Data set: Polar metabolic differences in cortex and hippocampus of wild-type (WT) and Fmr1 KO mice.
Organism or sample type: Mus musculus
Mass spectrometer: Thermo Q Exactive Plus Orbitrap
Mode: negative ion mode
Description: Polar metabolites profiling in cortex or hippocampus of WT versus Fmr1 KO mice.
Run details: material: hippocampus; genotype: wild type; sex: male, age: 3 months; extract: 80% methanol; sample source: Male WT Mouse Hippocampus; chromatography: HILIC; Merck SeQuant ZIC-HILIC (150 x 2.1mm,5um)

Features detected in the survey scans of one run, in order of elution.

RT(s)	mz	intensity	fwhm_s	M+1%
92	317.139	6.8e4	7	-
93	279.163	3.9e5	16	-
93	410.237	3.5e5	18	-
93	337.205	2.7e5	17	27
93	353.200	2.1e5	20	35
93	467.735	2.0e5	12	-
93	480.742	2.0e5	16	-
93	381.231	1.7e5	23	-
93	282.280	1.5e5	23	-
93	478.230	1.4e5	13	-
93	341.188	1.2e5	16	-
93	439.273	1.2e5	17	-
93	558.303	1.1e5	16	-
93	490.250	8.0e4	6	-
93	673.481	7.6e4	10	-
93	636.352	6.5e4	10	-
94	952.500	3.6e5	11	102
94	282.252	3.5e5	24	-
94	608.321	2.9e5	26	-
94	323.169	2.5e5	16	-
94	816.575	2.2e5	26	46
94	700.437	1.7e5	6	-
94	337.184	1.6e5	23	-
94	864.617	1.5e5	13	-
94	104.334	1.5e5	10	-
94	70.816	1.5e5	24	-
94	748.930	1.3e5	9	-
94	626.330	7.7e4	7	-
94	505.742	6.0e4	6	-
94	279.233	2.1e5	23	-
94	323.189	1.9e5	19	-
94	338.136	1.8e5	14	-
94	625.655	1.3e5	11	-
94	449.327	1.2e5	31	-
94	255.263	9.6e4	10	-
95	313.175	3.2e5	20	-
95	531.274	2.3e5	24	-
95	686.422	2.0e5	14	-
95	296.296	1.8e5	14	-
95	152.995	1.8e5	18	-
95	407.257	1.5e5	20	-
95	328.236	1.4e5	20	-
95	295.153	1.0e5	14	-
95	321.219	9.7e4	16	-
95	325.275	8.3e4	7	-
95	455.268	6.7e4	4	-
96	407.784	1.6e5	16	-
97	917.729	3.9e5	7	139
97	309.174	3.9e5	15	-
97	904.973	3.4e5	14	-
97	928.469	2.5e5	10	-
97	145.051	2.3e5	10	-
97	239.060	2.2e5	9	-
97	103.557	2.1e5	6	-
97	910.474	2.1e5	14	92
97	255.211	1.8e5	14	-
97	97.149	1.5e5	7	-
97	411.241	1.4e5	27	-
97	471.262	1.4e5	9	-
97	556.277	1.3e5	23	-
97	313.079	1.1e5	14	-
97	268.265	1.1e5	9	-
97	305.189	9.4e4	6	-
97	363.240	7.2e4	11	-
97	434.691	7.0e4	10	-
97	557.300	4.2e5	20	-
97	509.289	3.7e5	21	27
97	610.645	3.3e5	5	60
97	267.233	1.7e5	20	-
97	697.357	1.4e5	24	-
97	285.243	1.3e5	21	-
97	388.253	1.2e5	20	-
97	286.273	1.2e5	17	-
97	511.304	1.1e5	7	-
97	664.420	9.5e4	14	-
97	507.273	8.6e4	13	-
97	532.277	6.7e4	11	-
98	283.251	3.8e5	24	-
98	924.483	3.6e5	11	-
98	309.153	3.0e5	13	-
98	103.501	2.8e5	7	-
98	229.498	2.2e5	11	-
98	229.372	2.1e5	14	-
98	283.138	1.9e5	12	-
98	283.111	1.7e5	15	-
98	153.991	1.4e5	6	-
98	229.623	1.1e5	11	-
98	524.280	8.7e4	10	-
98	283.248	4.5e5	23	-
98	327.233	3.3e5	21	-
98	295.137	2.3e5	13	-
98	319.228	1.9e5	8	-
98	283.285	1.8e5	6	-
98	365.163	1.1e5	20	-
98	339.685	9.7e4	5	-
98	552.295	9.1e4	11	-
98	361.132	9.0e4	14	-
98	283.212	8.5e4	6	-
98	489.746	7.9e4	6	-
100	918.559	3.3e5	13	-
100	362.237	3.1e5	20	-
100	269.131	2.7e5	10	-
100	88.039	2.2e5	6	-
100	283.229	1.5e5	20	-
100	279.127	1.4e5	11	-
100	295.175	1.1e5	18	-
100	226.217	9.0e4	11	-
100	431.280	7.1e4	4	-
100	569.272	4.1e5	24	-
100	267.144	2.2e5	14	-
100	315.254	1.5e5	17	-
100	367.216	1.3e5	19	-
100	281.142	1.0e5	11	-
100	251.096	9.4e4	7	-
100	625.319	9.0e4	20	-
100	672.406	9.0e4	16	-
100	640.400	8.0e4	10	-
100	544.268	7.0e4	20	-
101	253.217	4.5e5	20	26
101	555.273	3.4e5	26	-
101	270.252	3.3e5	21	-
101	746.371	3.2e5	6	-
101	103.557	2.8e5	9	-
101	924.990	2.6e5	9	-
101	255.187	2.0e5	7	-
101	928.974	1.9e5	18	-
101	920.993	1.9e5	16	-
101	279.197	1.8e5	14	-
101	225.186	1.7e5	16	-
101	212.201	1.7e5	18	-
101	256.222	1.6e5	17	-
101	346.693	1.6e5	26	-
101	300.263	1.3e5	20	-
101	335.223	1.2e5	11	-
101	283.314	1.2e5	15	-
101	130.086	1.2e5	7	-
101	310.157	9.4e4	9	-
101	505.239	9.1e4	7	-
101	255.275	2.5e5	7	-
101	252.074	2.0e5	11	-
101	620.661	1.9e5	31	108
101	307.158	1.8e5	16	-
101	297.207	1.3e5	13	-
101	325.158	1.2e5	13	-
101	584.357	1.2e5	31	-
101	496.269	1.1e5	23	-
101	247.170	1.1e5	9	-
101	379.216	9.8e4	14	-
102	522.284	3.7e5	21	-
102	745.699	2.8e5	9	-
102	233.154	2.6e5	14	-
102	223.028	2.0e5	21	-
102	612.655	1.9e5	13	-
102	221.154	1.9e5	15	-
102	295.228	1.7e5	11	-
102	257.212	1.7e5	11	-
102	129.054	1.6e5	20	-
102	243.116	1.6e5	3	-
102	311.150	1.6e5	21	-
102	905.624	1.6e5	20	-
102	255.207	1.3e5	7	-
102	263.141	1.2e5	9	-
102	91.021	1.2e5	7	-
102	239.165	1.1e5	10	-
102	291.100	6.6e4	11	-
103	236.096	2.8e5	9	-
103	624.316	1.3e5	30	-
103	623.194	1.3e5	14	-
103	283.147	1.3e5	13	-
103	287.106	1.2e5	10	-
103	242.212	1.0e5	18	-
103	325.238	7.2e4	10	-
103	253.076	6.9e4	4	-
104	197.154	2.9e5	14	-
104	255.197	2.3e5	16	-
104	243.196	2.3e5	18	-
104	285.207	1.9e5	16	-
104	80.337	1.8e5	9	-
104	222.646	1.6e5	7	-
104	277.145	1.5e5	14	-
104	283.192	1.4e5	17	-
104	881.622	1.2e5	6	-
104	285.134	1.1e5	21	-
104	268.265	8.2e4	14	-
104	521.734	6.8e4	7	-
104	570.275	8.2e4	20	-
104	463.307	7.4e4	20	-
104	495.274	7.3e4	24	-
104	485.219	4.1e4	7	-
105	80.300	3.1e5	9	-
105	80.263	3.0e5	10	-
105	724.358	2.5e5	16	-
105	236.105	1.7e5	13	-
105	351.184	1.6e5	7	-
105	598.309	1.6e5	28	-
105	237.150	9.2e4	6	-
105	444.238	8.6e4	17	-
105	224.142	8.2e4	4	-
105	608.358	7.4e4	21	-
105	341.233	6.2e4	7	-
